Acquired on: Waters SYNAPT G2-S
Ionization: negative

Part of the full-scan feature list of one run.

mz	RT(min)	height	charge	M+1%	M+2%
184.097	3.65	6.3e3	1	12	-
449.108	3.65	5.4e3	1	25	-
417.119	3.69	1.9e5	1	17	3
835.244	3.69	1.9e4	-	-	-
857.228	3.69	4.7e3	-	-	-
439.101	3.69	4.4e3	-	-	-
644.175	3.71	5.2e3	-	-	-
289.165	3.73	6.0e3	-	-	-
204.066	3.75	7.2e5	1	9	1
160.076	3.75	2.4e5	1	8	-
431.122	3.75	5.5e4	1	21	4
130.066	3.75	1.8e4	1	9	-
103.055	3.75	1.8e4	1	9	-
132.081	3.75	1.3e4	1	10	-
652.161	3.75	1.0e4	1	32	-
117.070	3.75	9.0e3	1	10	-
355.103	3.75	6.1e3	-	-	-
658.178	3.75	5.1e3	-	-	-
447.094	3.76	3.0e4	1	21	-
389.218	3.76	1.3e4	1	19	-
295.130	3.78	2.3e4	1	14	-
379.212	3.78	9.1e3	1	19	-
644.175	3.80	6.2e3	1	30	-
417.119	3.81	5.8e5	1	17	2
175.024	3.81	5.5e3	1	11	-
835.245	3.83	1.4e5	1	39	9
857.227	3.83	2.0e4	1	45	13
439.101	3.83	5.5e3	1	24	-
851.240	3.85	4.5e3	-	-	-
433.114	3.88	2.4e4	1	20	4
186.113	3.88	5.0e3	-	-	-
254.140	3.89	3.1e4	1	13	-
383.171	3.89	1.2e4	1	19	-
503.120	3.95	9.0e3	1	29	7
505.099	3.96	6.6e3	1	26	5
187.097	4.03	7.9e4	1	9	1
209.079	4.03	1.1e4	1	12	-
125.097	4.03	1.0e4	1	9	-
237.124	4.08	1.7e4	1	14	-
485.166	4.08	1.3e4	1	33	-
341.124	4.08	1.2e4	1	16	-
203.128	4.08	6.0e3	-	-	-
387.165	4.18	8.2e3	1	17	-
489.140	4.20	9.0e3	1	23	4
349.002	4.20	5.6e3	1	19	-
214.108	4.20	4.8e3	1	10	-
361.186	4.22	4.5e3	1	18	-
269.045	4.26	8.4e4	1	12	2
194.082	4.26	4.5e3	-	-	-
389.145	4.26	4.3e3	1	22	8
385.186	4.30	1.2e5	1	17	3
171.102	4.30	4.4e3	-	-	-
453.174	4.30	4.3e3	1	26	-
268.064	4.31	6.7e3	1	16	-
433.114	4.33	6.6e3	1	22	-
345.119	4.35	5.2e3	-	-	-
189.113	4.36	1.2e4	1	7	-
270.134	4.36	4.4e3	1	17	-
279.135	4.48	1.2e4	1	14	-
269.139	4.50	1.3e4	1	15	-
447.130	4.51	9.6e3	1	24	3
336.143	4.51	5.9e3	1	16	-
268.155	4.53	3.1e5	1	12	1
537.319	4.53	2.4e4	1	30	6
559.301	4.53	1.4e4	1	33	-
477.259	4.55	6.8e3	1	26	-
383.171	4.56	4.4e3	1	20	-
186.113	4.58	2.4e5	1	7	1
395.217	4.58	2.8e4	1	18	3
142.123	4.58	5.4e3	-	-	-
267.160	4.66	1.0e4	1	20	-
225.077	4.68	9.7e3	1	12	-
261.113	4.70	6.7e3	1	18	-
377.197	4.79	1.0e4	1	18	3
186.113	4.83	5.2e3	1	11	-
264.073	4.84	5.6e3	1	14	9
373.187	4.86	1.0e5	1	16	2
433.208	4.86	1.1e4	1	21	4
747.382	4.86	9.5e3	1	33	8
441.175	4.86	6.5e3	1	22	7
425.182	4.88	6.7e3	1	25	-
263.129	4.91	5.0e3	1	16	-
240.124	4.93	8.3e3	1	15	-
155.107	4.95	9.3e3	1	7	-
323.116	4.98	1.6e4	1	13	2
387.201	4.98	5.1e3	1	27	8
259.097	4.99	8.7e3	1	21	-
387.165	5.03	6.4e3	1	18	4
266.139	5.11	4.4e3	1	16	-
383.170	5.18	1.7e4	1	20	5
203.128	5.18	5.7e3	1	11	-
349.002	5.21	1.1e4	1	17	8
473.145	5.31	6.6e3	1	26	-
186.113	5.36	9.5e3	1	10	-
203.128	5.38	9.9e3	1	9	-
253.050	5.41	5.7e4	1	13	-
449.108	5.41	7.0e3	1	24	5
155.107	5.44	1.5e4	1	10	-
199.097	5.44	7.2e3	1	11	-
221.079	5.44	6.3e3	1	13	-
473.145	5.46	6.9e3	1	22	-
371.080	5.46	4.5e3	1	18	-
439.160	5.46	4.5e3	1	22	9
255.066	5.48	2.3e4	1	14	-
301.129	5.56	4.5e3	1	15	-
385.187	5.58	1.2e4	1	19	3
375.166	5.59	1.2e4	1	18	-
335.023	5.63	8.9e3	1	16	9
443.099	5.64	7.4e3	1	22	-
198.113	5.66	1.2e4	1	10	-
155.107	5.66	1.1e4	-	-	-
199.097	5.66	5.6e3	-	-	-
221.079	5.66	4.5e3	-	-	-
387.166	5.72	2.6e4	1	17	3
463.124	5.72	4.4e3	1	23	-
153.019	5.74	1.7e4	1	10	2
467.213	5.74	1.1e4	-	-	-
421.207	5.74	6.9e3	-	-	-
333.007	5.78	3.1e5	1	12	4
253.050	5.78	9.6e4	1	12	2
198.113	5.83	1.0e4	-	-	-
269.175	5.83	5.1e3	1	17	-
201.113	5.84	1.7e5	1	8	-
139.112	5.84	1.4e4	1	8	-
223.095	5.84	1.1e4	1	10	-
256.155	5.84	1.1e4	-	-	-
703.367	5.86	7.8e3	1	36	10
283.060	5.86	5.3e3	1	19	24
363.017	5.91	1.9e4	1	16	8
445.207	5.91	7.9e3	-	-	-
335.022	5.92	8.7e3	1	20	-
473.108	5.92	8.7e3	-	-	-
291.000	5.92	7.1e3	1	13	11
320.150	5.92	5.0e3	-	-	-
201.113	5.94	1.7e5	1	9	1
433.113	5.94	1.8e4	-	-	-
525.034	5.94	1.1e4	1	23	-
139.112	5.94	1.0e4	-	-	-
337.038	5.96	2.0e4	1	15	4
487.088	5.96	4.9e3	-	-	-
677.301	5.96	4.4e3	2	64	-
431.191	5.98	9.2e3	1	19	-
387.202	5.99	2.3e4	1	20	-
360.148	5.99	1.6e4	1	17	6
413.217	5.99	5.7e3	-	-	-
513.070	6.01	5.5e3	1	25	-
199.006	6.03	5.1e3	1	7	6
364.996	6.03	4.8e3	1	15	-
389.217	6.04	4.4e4	1	18	3
698.306	6.09	5.4e3	2	68	-
459.093	6.18	1.2e4	1	28	-
387.201	6.18	5.0e3	-	-	-
698.306	6.19	5.4e3	2	67	-
401.217	6.21	1.6e4	-	-	-
333.007	6.21	1.2e4	1	17	4
242.139	6.21	8.0e3	-	-	-
401.180	6.23	9.7e3	-	-	-
286.165	6.26	4.3e4	-	-	-
408.165	6.26	3.7e4	-	-	-
271.060	6.27	4.5e4	1	13	-
415.196	6.27	1.6e4	1	21	-
360.148	6.27	1.2e4	1	16	-
303.144	6.29	2.3e5	-	-	-
349.002	6.29	6.4e3	1	18	-
355.139	6.31	7.0e4	-	-	-
203.128	6.31	9.7e3	-	-	-
429.176	6.31	4.3e3	-	-	-
461.108	6.32	2.4e4	1	20	-
198.113	6.32	1.4e4	-	-	-
285.076	6.32	5.5e3	-	-	-
351.017	6.34	7.6e3	1	15	5
282.134	6.34	5.2e3	-	-	-
373.150	6.36	7.8e4	-	-	-
331.139	6.36	1.0e4	-	-	-
175.024	6.36	4.9e3	1	6	-
525.233	6.36	4.8e3	1	27	9
113.024	6.36	4.5e3	-	-	-
719.312	6.38	9.6e3	2	69	-
472.255	6.38	6.1e3	-	-	-
415.197	6.39	2.4e5	1	17	-
387.165	6.39	5.0e3	1	33	-
269.045	6.41	8.5e4	1	12	-
337.038	6.44	8.2e4	1	13	5
198.113	6.44	1.5e4	-	-	-
290.142	6.44	1.0e4	-	-	-
401.217	6.44	7.3e3	1	21	-
257.081	6.44	4.5e3	1	11	-
302.106	6.46	1.9e4	1	14	5
413.217	6.47	5.5e3	1	21	-
719.311	6.49	1.3e4	2	74	-
696.310	6.49	1.0e4	2	75	-
415.233	6.49	1.0e4	-	-	-
305.160	6.49	5.5e3	-	-	-
567.317	6.51	6.6e3	-	-	-
253.144	6.51	5.5e3	-	-	-
569.332	6.52	5.2e5	1	28	-
891.383	6.52	4.1e4	1	43	-
329.160	6.52	3.2e4	1	16	-
615.338	6.52	1.3e4	1	28	-
637.320	6.52	5.7e3	-	-	-
321.043	6.54	3.5e5	1	12	4
401.181	6.54	6.9e3	-	-	-
467.191	6.54	6.5e3	1	23	-
955.456	6.54	5.7e3	-	-	-
305.160	6.56	1.1e4	1	12	-
377.069	6.56	9.1e3	1	20	7
212.129	6.58	8.7e3	1	13	-
351.053	6.58	7.5e3	1	20	-
387.202	6.59	3.2e4	1	18	4
383.170	6.59	2.3e4	1	21	-
371.134	6.59	1.4e4	-	-	-
364.996	6.59	1.2e4	1	17	5
327.217	6.64	6.3e3	1	24	-
183.102	6.64	5.0e3	-	-	-
431.133	6.66	8.9e3	-	-	-
401.217	6.66	8.2e3	1	15	-
244.154	6.67	4.7e4	1	12	-
415.232	6.67	1.3e4	-	-	-
116.034	6.67	9.2e3	-	-	-
201.112	6.67	5.0e3	1	11	-
349.002	6.69	3.0e5	1	11	4
269.045	6.69	1.2e5	1	12	2
481.207	6.69	3.9e4	1	21	5
539.322	6.69	1.6e4	-	-	-
222.113	6.69	9.7e3	-	-	-
229.017	6.69	9.6e3	1	11	5
594.364	6.71	5.2e3	-	-	-
212.129	6.71	4.9e3	-	-	-
740.317	6.72	5.5e3	-	-	-
224.128	6.72	4.4e3	1	13	-
415.196	6.74	1.1e4	1	5	-
401.217	6.76	7.1e3	1	22	-
553.337	6.78	1.1e5	1	27	4
317.159	6.78	3.0e4	-	-	-
599.343	6.80	2.0e4	1	33	-
429.176	6.80	5.0e3	-	-	-
461.144	6.80	4.3e3	-	-	-
329.232	6.82	2.3e4	1	15	-
255.160	6.82	4.6e3	-	-	-
337.038	6.86	1.1e4	1	15	6
439.196	6.86	5.3e3	-	-	-
379.175	6.87	9.3e3	1	22	-
226.144	6.87	4.7e3	1	11	-
224.129	6.89	1.9e4	-	-	-
401.217	6.89	1.2e4	1	21	-
793.436	6.91	1.6e4	-	-	-
353.033	6.91	1.3e4	1	18	10
214.144	6.91	9.6e3	1	14	-
316.122	6.96	8.4e3	1	17	6
258.171	6.96	6.7e3	-	-	-
343.176	7.02	3.4e4	-	-	-
319.176	7.07	1.2e4	-	-	-
277.144	7.07	9.6e3	-	-	-
957.505	7.09	2.8e4	1	48	14
266.139	7.14	4.0e4	-	-	-
941.510	7.17	6.5e4	1	44	12
987.515	7.17	4.9e4	1	48	14
393.191	7.17	4.8e3	1	21	-
363.017	7.26	2.5e4	1	15	6
957.505	7.26	9.5e3	-	-	-
283.060	7.27	5.0e3	1	16	-
514.283	7.29	2.4e4	1	29	10
795.452	7.29	5.5e3	-	-	-
407.279	7.32	1.6e4	-	-	-
347.022	7.35	9.4e3	1	22	6
345.191	7.35	8.1e3	-	-	-
371.207	7.39	3.2e5	1	16	-
227.128	7.39	1.5e4	-	-	-
439.195	7.39	7.1e3	-	-	-
1113.549	7.42	6.3e3	1	62	19
525.034	7.42	4.6e3	-	-	-
1067.544	7.44	5.1e3	1	69	19
407.007	7.49	4.4e3	1	23	9
251.128	7.51	1.4e4	1	17	-
379.012	7.55	1.9e4	1	16	6
299.055	7.55	5.8e3	1	15	-
365.033	7.60	2.1e4	1	16	-
285.076	7.60	8.0e3	1	16	-
385.223	7.79	5.7e4	1	19	3
313.238	7.79	6.8e3	-	-	-
346.169	7.86	8.5e3	1	20	6
363.018	7.90	8.9e3	1	18	8
335.059	7.92	1.5e4	1	19	6
330.138	7.94	7.2e3	1	14	4
631.385	8.02	5.6e3	1	44	-
564.331	8.22	7.6e3	-	-	-
476.279	8.32	2.1e4	1	20	4
564.331	8.34	6.0e4	1	24	5
504.310	8.34	1.7e4	1	23	-
295.228	8.39	9.4e3	1	18	-
344.154	8.40	1.9e4	1	16	6
540.330	8.47	5.9e3	-	-	-
452.278	8.57	5.4e3	-	-	-
540.331	8.59	5.3e4	1	24	4
480.309	8.59	1.6e4	1	26	-
566.347	8.72	1.4e4	1	31	-
526.352	8.77	6.8e3	-	-	-
299.259	8.92	6.5e3	1	21	-
361.201	9.18	7.3e3	-	-	-
347.186	9.18	6.5e3	1	24	4
377.142	9.27	1.0e4	-	-	-
361.201	9.42	1.1e4	1	23	4
327.126	9.42	1.0e4	1	26	-
353.142	9.47	1.8e4	1	21	6
379.158	9.58	1.1e5	1	25	5
279.233	9.58	2.9e4	-	-	-
333.170	9.58	2.0e4	1	19	2
351.218	9.58	7.7e3	1	24	-
341.142	9.67	4.7e3	1	28	-
413.269	9.69	6.9e3	1	26	-
355.158	9.97	4.1e4	1	24	6
381.174	10.00	4.1e4	1	27	6
281.248	10.00	6.4e3	-	-	-
317.175	10.55	2.3e4	1	18	3
836.581	10.55	8.5e3	1	51	17
383.189	10.65	1.6e4	1	27	6
265.147	10.90	4.8e4	1	11	4
331.191	10.91	9.5e3	1	23	3
309.174	11.21	1.3e4	1	17	7
353.200	11.43	5.6e3	1	23	7
421.226	11.68	1.2e4	1	23	9
293.178	11.70	2.5e4	1	17	5
311.168	11.94	8.3e3	-	-	-
337.205	12.11	4.7e3	1	22	-
325.184	12.59	8.0e3	-	-	-
199.996	13.31	1.5e5	2	16	-
321.043	13.31	1.4e5	1	12	1
422.982	13.31	5.7e4	1	13	10
438.956	13.31	3.3e4	1	13	14
401.000	13.31	3.2e4	1	15	-
207.994	13.31	1.9e4	2	23	-
200.995	13.31	1.7e4	2	14	-
353.033	13.31	1.6e4	1	16	-
320.035	13.31	1.4e4	-	-	-
218.996	13.31	1.1e4	-	-	-
173.997	13.31	9.9e3	2	19	-
160.018	13.31	8.9e3	-	-	-
213.975	13.31	7.6e3	2	15	-
134.894	13.31	7.5e3	-	-	-
215.991	13.31	6.9e3	-	-	-
199.006	13.31	5.9e3	-	-	-
383.080	13.31	5.7e3	-	-	-
438.978	13.31	5.7e3	-	-	-
454.952	13.31	5.4e3	-	-	-
336.030	13.31	5.4e3	-	-	-
416.995	13.31	5.2e3	1	20	-
418.027	13.31	5.2e3	-	-	-
454.972	13.31	4.9e3	-	-	-
215.002	13.31	4.7e3	-	-	-
349.002	13.31	4.6e3	-	-	-
248.960	13.34	4.6e3	-	-	-
174.955	13.39	1.1e4	1	3	-
304.914	13.39	7.1e3	-	-	-
130.966	13.41	4.5e3	-	-	-
199.996	13.53	1.0e4	2	19	-
